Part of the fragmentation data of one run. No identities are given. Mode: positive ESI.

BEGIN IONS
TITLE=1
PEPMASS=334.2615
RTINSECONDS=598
83.083 7
147.093 8
161.120 8
182.158 7
186.128 16
195.132 22
204.136 18
244.123 8
332.335 9
334.264 100
END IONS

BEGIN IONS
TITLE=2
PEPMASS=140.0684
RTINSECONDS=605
80.949 8
116.976 14
119.949 7
140.070 100
END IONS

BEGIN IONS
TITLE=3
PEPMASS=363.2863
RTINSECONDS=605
85.061 3
129.105 3
138.023 4
164.997 3
178.060 4
185.134 5
236.152 4
361.216 4
361.292 4
363.286 100
END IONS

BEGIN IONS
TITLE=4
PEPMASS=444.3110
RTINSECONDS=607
134.059 4
137.047 6
152.070 18
164.069 10
264.193 19
265.197 4
276.196 30
277.196 8
427.356 5
444.310 100
END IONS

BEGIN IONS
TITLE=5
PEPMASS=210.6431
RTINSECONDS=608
147.114 11
151.092 9
154.988 10
157.023 17
161.083 8
174.130 16
180.128 20
190.133 26
199.136 100
208.147 13
END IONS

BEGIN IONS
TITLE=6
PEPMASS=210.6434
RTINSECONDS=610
95.085 8
131.002 9
171.125 13
174.133 10
180.128 19
190.133 8
199.135 100
201.007 12
203.160 9
208.130 8
END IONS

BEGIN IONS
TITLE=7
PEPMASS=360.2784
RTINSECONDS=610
95.085 7
112.999 10
156.116 9
171.121 6
180.129 19
188.002 7
199.133 27
208.141 13
323.203 8
360.279 100
END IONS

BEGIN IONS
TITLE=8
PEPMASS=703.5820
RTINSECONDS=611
125.001 4
184.074 42
307.279 4
360.280 5
361.278 4
363.289 100
364.289 25
365.290 7
373.284 5
703.574 15
END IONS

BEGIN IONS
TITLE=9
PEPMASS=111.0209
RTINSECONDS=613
83.995 23
87.009 18
88.005 75
89.002 28
97.009 100
100.013 25
101.009 19
106.013 32
109.020 33
109.039 14
END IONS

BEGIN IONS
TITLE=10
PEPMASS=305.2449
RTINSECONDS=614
83.931 9
129.103 10
131.052 12
137.129 10
177.095 10
180.101 17
203.905 11
229.214 14
295.106 12
305.244 100
END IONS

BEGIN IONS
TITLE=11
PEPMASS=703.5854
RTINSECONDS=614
184.074 15
185.074 2
295.223 1
306.276 1
363.222 2
363.287 100
364.290 20
365.298 12
703.582 2
END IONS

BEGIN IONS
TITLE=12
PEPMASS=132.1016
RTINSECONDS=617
86.098 100
87.086 12
88.005 13
97.009 8
98.004 11
100.013 10
109.019 7
111.021 9
115.965 6
132.104 56
END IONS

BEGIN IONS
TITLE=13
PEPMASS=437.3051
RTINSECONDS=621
113.002 27
135.115 6
169.026 100
170.027 6
187.035 9
250.265 5
267.275 6
325.311 13
345.212 6
437.300 7
END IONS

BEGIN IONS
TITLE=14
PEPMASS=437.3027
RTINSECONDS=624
95.084 12
113.000 21
128.152 6
130.976 6
169.027 100
267.269 9
325.309 10
327.221 9
339.221 7
437.298 27
END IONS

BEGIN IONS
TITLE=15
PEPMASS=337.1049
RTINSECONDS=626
128.951 11
177.009 11
187.142 15
237.168 12
253.128 12
319.188 12
335.006 12
335.224 11
335.300 12
337.105 100
END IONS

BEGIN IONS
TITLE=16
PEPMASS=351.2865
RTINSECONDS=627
142.051 8
165.127 10
166.165 10
256.198 10
303.228 8
331.300 8
333.304 11
342.298 8
349.271 14
351.287 100
END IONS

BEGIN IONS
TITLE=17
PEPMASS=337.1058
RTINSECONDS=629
93.071 10
137.071 10
156.990 13
160.004 9
192.111 7
197.070 9
316.707 9
335.161 9
335.216 12
337.103 100
END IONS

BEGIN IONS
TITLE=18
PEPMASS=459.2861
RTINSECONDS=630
109.103 16
135.082 9
165.091 21
261.112 9
419.198 10
436.166 9
441.369 33
445.368 12
457.281 14
459.287 100
END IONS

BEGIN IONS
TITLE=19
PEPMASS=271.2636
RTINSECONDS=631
85.103 9
89.059 11
125.092 7
162.129 8
177.143 8
215.163 5
223.130 7
252.224 7
267.277 8
271.267 100
END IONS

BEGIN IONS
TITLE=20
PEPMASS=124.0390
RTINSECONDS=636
80.052 6
124.039 100
END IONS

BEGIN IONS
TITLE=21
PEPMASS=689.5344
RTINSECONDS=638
135.114 15
184.072 23
281.244 25
299.259 20
337.253 36
355.263 100
356.265 35
373.274 79
391.287 38
689.543 53
END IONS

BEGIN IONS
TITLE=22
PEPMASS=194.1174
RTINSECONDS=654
151.939 11
194.117 100
END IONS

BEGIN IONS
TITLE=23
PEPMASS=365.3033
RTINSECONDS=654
83.090 14
128.069 9
188.059 7
190.129 13
196.106 8
219.019 7
339.340 5
361.967 7
363.295 16
365.305 100
END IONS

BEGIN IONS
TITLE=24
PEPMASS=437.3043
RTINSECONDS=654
83.088 32
97.096 13
112.999 51
153.058 35
169.027 100
267.273 15
325.309 18
399.239 15
435.337 20
437.303 14
END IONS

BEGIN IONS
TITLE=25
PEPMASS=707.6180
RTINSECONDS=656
184.073 72
365.302 100
366.308 33
367.319 61
368.318 9
523.479 5
524.506 11
525.507 7
705.454 4
705.593 24
END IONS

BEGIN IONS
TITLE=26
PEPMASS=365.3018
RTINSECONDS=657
152.039 6
272.914 5
276.137 5
277.132 7
290.981 20
345.207 7
348.188 5
352.253 6
363.303 13
365.302 100
END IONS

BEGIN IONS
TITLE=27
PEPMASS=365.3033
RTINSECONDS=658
151.074 12
152.095 10
184.863 11
249.095 10
317.190 16
341.232 11
359.249 11
363.250 13
363.299 26
365.303 100
END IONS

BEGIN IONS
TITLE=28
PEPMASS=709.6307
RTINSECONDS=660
184.074 11
365.238 2
365.302 60
366.305 11
367.318 100
368.322 14
369.324 2
524.508 4
525.509 3
706.579 2
END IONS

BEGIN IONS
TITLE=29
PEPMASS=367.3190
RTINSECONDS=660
177.053 3
179.102 3
184.078 3
187.145 3
359.232 4
365.139 9
365.205 6
365.260 10
365.303 100
367.317 98
END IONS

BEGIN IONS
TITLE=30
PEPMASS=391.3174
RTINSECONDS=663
81.069 10
159.110 10
177.090 10
184.990 10
221.102 15
221.149 13
245.180 15
367.183 10
389.249 19
391.317 100
END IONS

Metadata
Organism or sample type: Mus musculus
Mass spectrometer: maXis
Preparation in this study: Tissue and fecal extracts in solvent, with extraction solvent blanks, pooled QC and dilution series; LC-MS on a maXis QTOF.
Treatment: Streptococcus with PIC
Material: cecum
Data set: CalTech murine model autism study
Tags: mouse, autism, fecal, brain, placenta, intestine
